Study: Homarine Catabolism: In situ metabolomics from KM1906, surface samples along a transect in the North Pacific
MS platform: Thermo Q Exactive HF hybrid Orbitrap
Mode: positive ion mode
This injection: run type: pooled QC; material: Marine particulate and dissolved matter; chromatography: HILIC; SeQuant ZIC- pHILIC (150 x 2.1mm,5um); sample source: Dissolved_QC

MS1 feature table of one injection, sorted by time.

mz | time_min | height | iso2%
288.254 | 14.13 | 1.9e4 | -
165.091 | 14.13 | 1.9e4 | -
215.081 | 14.15 | 7.2e4 | -
235.951 | 14.15 | 6.1e4 | -
195.138 | 14.15 | 1.9e4 | -
180.102 | 14.15 | 1.8e4 | -
372.927 | 14.16 | 5.6e4 | -
60.067 | 14.16 | 2.2e4 | -
198.934 | 14.16 | 1.9e4 | -
599.956 | 14.16 | 1.9e4 | -
707.998 | 14.18 | 2.9e4 | -
188.958 | 14.18 | 2.5e4 | -
173.081 | 14.18 | 2.3e4 | -
255.232 | 14.18 | 1.9e4 | -
712.954 | 14.20 | 5.6e4 | -
593.004 | 14.20 | 5.0e4 | -
475.298 | 14.20 | 2.6e4 | -
211.005 | 14.20 | 2.2e4 | -
482.965 | 14.21 | 6.9e4 | -
597.960 | 14.21 | 6.2e4 | -
363.016 | 14.21 | 5.6e4 | -
487.921 | 14.21 | 5.1e4 | -
602.915 | 14.21 | 5.1e4 | -
484.961 | 14.21 | 2.6e4 | -
260.001 | 14.21 | 2.1e4 | -
335.976 | 14.21 | 1.9e4 | -
367.971 | 14.23 | 8.2e4 | -
478.010 | 14.23 | 4.8e4 | -
230.995 | 14.23 | 4.4e4 | -
179.010 | 14.23 | 4.0e4 | -
717.909 | 14.23 | 3.0e4 | -
492.877 | 14.23 | 2.7e4 | -
402.867 | 14.23 | 2.4e4 | -
375.930 | 14.23 | 2.3e4 | -
380.885 | 14.23 | 2.2e4 | -
139.076 | 14.23 | 2.0e4 | -
123.081 | 14.24 | 2.2e4 | -
335.910 | 14.28 | 2.4e4 | -
450.904 | 14.28 | 2.0e4 | -
413.988 | 14.28 | 1.9e4 | -
